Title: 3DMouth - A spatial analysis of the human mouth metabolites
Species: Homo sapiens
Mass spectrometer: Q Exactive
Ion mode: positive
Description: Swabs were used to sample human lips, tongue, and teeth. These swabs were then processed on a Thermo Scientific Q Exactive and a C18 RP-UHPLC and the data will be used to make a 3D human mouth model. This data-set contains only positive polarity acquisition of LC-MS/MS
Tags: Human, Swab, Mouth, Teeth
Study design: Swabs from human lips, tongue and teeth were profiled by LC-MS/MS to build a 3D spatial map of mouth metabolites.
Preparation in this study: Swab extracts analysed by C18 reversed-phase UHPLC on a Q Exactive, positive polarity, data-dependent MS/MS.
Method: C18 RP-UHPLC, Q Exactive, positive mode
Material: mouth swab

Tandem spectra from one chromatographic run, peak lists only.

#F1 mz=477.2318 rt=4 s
strong (>30%): 155.0700
medium (5-30%): 83.0504 111.0456 156.0751 173.0827 217.1077 389.1857
weak (<5%): 82.0791 96.8699 113.0614 173.0697 232.9655 250.9496 252.8030 344.2022

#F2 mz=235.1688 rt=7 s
strong (>30%): 179.1091 193.0968
medium (5-30%): 87.0455 87.0526 88.0228 89.0611 107.9773 212.0164 217.1084

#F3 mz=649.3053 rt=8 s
strong (>30%): 155.0701 217.1104
medium (5-30%): 83.0505 111.0445 156.0758 173.0807 649.3079
weak (<5%): 127.0766 129.0562 199.0987 261.1392 389.1855 433.2144 605.2889 606.2914

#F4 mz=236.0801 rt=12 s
strong (>30%): 213.9224
medium (5-30%): 155.0723 163.0278 169.9326 183.9148 201.9224 203.9380 214.0888 214.9229 219.9365 231.9331
weak (<5%): 84.9609 111.0454 173.0838 185.9305

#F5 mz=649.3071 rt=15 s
strong (>30%): 155.0702 217.1096
medium (5-30%): 111.0453 113.0641 173.0826 186.8861 483.3316 518.8995 641.4776

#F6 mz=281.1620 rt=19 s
strong (>30%): 114.0914 245.1853
medium (5-30%): 158.1173 246.1885
weak (<5%): 115.0947

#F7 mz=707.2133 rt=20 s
strong (>30%): 365.1048
medium (5-30%): 114.0915 158.1173 201.9335 203.9312 289.2117 290.2152 366.1084
weak (<5%): 112.8959 176.1283 196.8780 201.9669 203.0527 212.8515 245.1857 367.1106

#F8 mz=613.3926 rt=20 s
strong (>30%): 158.1174 289.2116
medium (5-30%): 114.0915 159.1208 290.2148

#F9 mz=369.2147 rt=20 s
strong (>30%): 158.1174 176.1279 238.1200
medium (5-30%): 114.0915 177.1314 194.0940 202.1435 239.1234 240.1169 245.1855 289.2116 369.2144
weak (<5%): 132.1018 159.1209 196.0907 203.1467 290.2146

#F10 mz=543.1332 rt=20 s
strong (>30%): 543.1315
medium (5-30%): 158.1197 176.1279 201.9335 201.9670 289.2113
weak (<5%): 112.8973 114.0915 114.8940 140.9115 159.1229 167.1249 202.1438 222.9911 283.1626 290.2209 298.9981 327.1615 458.2519

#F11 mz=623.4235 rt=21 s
strong (>30%): 158.1174 289.2117
medium (5-30%): 114.0915 159.1209 290.2149
weak (<5%): 120.0656

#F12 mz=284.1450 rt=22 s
strong (>30%): 114.0915 245.1856 246.1890
medium (5-30%): 115.0950 152.0566 158.1174 247.1913
weak (<5%): 159.1210 180.0993

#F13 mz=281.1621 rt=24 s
strong (>30%): 114.0916 245.1857
medium (5-30%): 158.1175 246.1890
weak (<5%): 115.0949

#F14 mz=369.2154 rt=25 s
strong (>30%): 158.1174 176.1280 238.1201 289.2116
medium (5-30%): 114.0915 177.1313 194.0941 202.1435 239.1235 240.1171 245.1856 369.2147
weak (<5%): 132.1020 136.0619 153.1070 159.1206 196.0916 203.1472 246.1890 290.2149

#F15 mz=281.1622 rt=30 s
strong (>30%): 114.0916 245.1857
medium (5-30%): 115.0949 158.1175 246.1890
weak (<5%): 136.0620 193.0972 219.0762

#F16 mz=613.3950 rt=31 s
strong (>30%): 158.1174 289.2117
medium (5-30%): 114.0916 159.1212 290.2151
weak (<5%): 289.1668

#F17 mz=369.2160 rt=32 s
strong (>30%): 114.0916 158.1175 176.1279 238.1202
medium (5-30%): 136.0634 177.1338 194.0940 202.1438 239.1239 240.1213 245.1858 289.2119 369.2177
weak (<5%): 125.0168 127.0766 153.1090 159.1220 290.2191

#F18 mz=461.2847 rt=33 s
strong (>30%): 114.0916 158.1176 217.1069 461.2852
medium (5-30%): 136.0618 155.0724 159.1231
weak (<5%): 111.0457 173.0834 218.1138 289.2162

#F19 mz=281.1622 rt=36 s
strong (>30%): 114.0916 245.1857
medium (5-30%): 158.1175 246.1890
weak (<5%): 115.0949 136.0618 193.0969 219.0766

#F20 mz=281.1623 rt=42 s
strong (>30%): 114.0916 245.1857
medium (5-30%): 158.1174 246.1891
weak (<5%): 115.0949 219.0762

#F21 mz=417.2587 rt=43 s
strong (>30%): 114.0916 158.1175 167.1228 173.0810 192.0767 209.1032 417.2582
medium (5-30%): 111.0455 149.0726 155.0726 159.1227 193.0815 217.1104 289.0460
weak (<5%): 101.0611 145.1113 345.1602 381.1168

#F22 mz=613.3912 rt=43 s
strong (>30%): 158.1176 289.2119
medium (5-30%): 114.0916 159.1233 290.2151
weak (<5%): 231.0468

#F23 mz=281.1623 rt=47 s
strong (>30%): 114.0916 245.1857
medium (5-30%): 158.1175 246.1891
weak (<5%): 115.0949 203.0224 219.0765 221.0332 259.9980

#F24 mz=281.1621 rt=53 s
strong (>30%): 114.0916 245.1857
medium (5-30%): 158.1175 203.0224 246.1890
weak (<5%): 89.0601 115.0949 193.0972 219.0764 221.0333 237.0870 259.9974

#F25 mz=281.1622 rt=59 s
strong (>30%): 114.0916 245.1857
medium (5-30%): 158.1175 219.0760 246.1890
weak (<5%): 89.0602 107.0705 115.0949 193.0972 237.0901

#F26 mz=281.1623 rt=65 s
strong (>30%): 114.0916 245.1857
medium (5-30%): 89.0612 158.1198 219.0761 246.1891
weak (<5%): 107.0717 115.0964 136.0636 193.1002 237.0867

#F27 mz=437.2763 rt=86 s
strong (>30%): 158.1196 193.0969
medium (5-30%): 114.0928 159.1231 194.1009 245.1901 437.2758

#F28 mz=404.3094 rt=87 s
strong (>30%): 114.0915 158.1175 404.3118
medium (5-30%): 155.0724 159.1232 273.2200 289.2119 389.1802
weak (<5%): 97.0294 112.0769 173.0822 229.1909

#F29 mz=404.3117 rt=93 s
strong (>30%): 114.0916 158.1197 404.3112
medium (5-30%): 155.0724 159.1230 273.2213 289.2171 389.1793
weak (<5%): 115.0962 130.9911 152.9514 173.0825 217.1094 229.1934 337.9727

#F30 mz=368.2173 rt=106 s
strong (>30%): 114.0916 368.2176
medium (5-30%): 115.0964 158.1198 176.1306 193.1002 237.1269 238.1250
weak (<5%): 289.2173

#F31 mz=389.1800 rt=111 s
strong (>30%): 149.0233 155.0702 389.1799
medium (5-30%): 83.0505 111.0443 114.0915 155.1178 156.0760 158.1175 163.0278 167.0362 173.0809 217.1105 273.0641 291.0745
weak (<5%): 85.0297 113.0608 127.0773 129.0564 272.0690 345.1573

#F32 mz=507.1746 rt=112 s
strong (>30%): 273.0641 291.0746
medium (5-30%): 163.0276 181.0380 274.0673 292.0780
weak (<5%): 145.0169 507.1749

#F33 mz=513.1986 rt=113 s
strong (>30%): 279.0812
medium (5-30%): 151.0341 257.0497 257.0987 259.0751 280.0847 385.0967
weak (<5%): 173.0184 173.0807 187.0079 213.0230 253.0547 258.0518

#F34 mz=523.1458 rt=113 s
strong (>30%): 289.0362
medium (5-30%): 178.9999 271.0258 288.0285 290.0390 291.0376 306.0393
weak (<5%): 116.9634 134.9739 160.9891 272.0291 273.0636 307.0449

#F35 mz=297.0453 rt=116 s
strong (>30%): 253.0547
medium (5-30%): 87.0446 114.0916 158.1175 209.0286 227.0391 254.0567 255.0571 297.0460
weak (<5%): 116.9665 123.0917 142.9819 149.0729 183.0133 186.9962 187.0108 191.0210 193.1001 252.0589

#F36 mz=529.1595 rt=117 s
strong (>30%): 295.0523 313.0567 529.1563
medium (5-30%): 185.0096 186.9970 225.0077 257.0994 273.0701 296.0577 297.0357 297.0629 314.0601
weak (<5%): 184.9953 243.0190 279.0234 313.0235 401.1143 423.0992

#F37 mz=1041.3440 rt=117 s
strong (>30%): 335.0382 463.0868 551.1381 573.1205 701.1675
medium (5-30%): 279.0857 295.0509 313.0622 423.0937 445.0818 464.0966 467.0660 485.0758 552.1520 574.1336 702.1664 807.2424 808.2441
weak (<5%): 203.0728 211.2227 400.8891 695.5688 919.4398

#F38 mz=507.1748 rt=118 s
strong (>30%): 273.0641 291.0747
medium (5-30%): 163.0276 181.0381 274.0674
weak (<5%): 145.0168 292.0780 507.1747

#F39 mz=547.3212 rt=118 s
strong (>30%): 114.0916 155.0702 158.1174 547.3225
medium (5-30%): 87.0446 159.1209 303.1434
weak (<5%): 115.0962 123.0931 156.0753 259.1214 304.1526

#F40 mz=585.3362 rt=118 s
strong (>30%): 114.0915 158.1174 341.1605
medium (5-30%): 102.0928 123.0918 159.1212 193.0970 202.1071 219.0762 245.1893 273.0683 279.0860 331.1354 342.1633
weak (<5%): 84.0818 149.0727 220.0831 353.0771
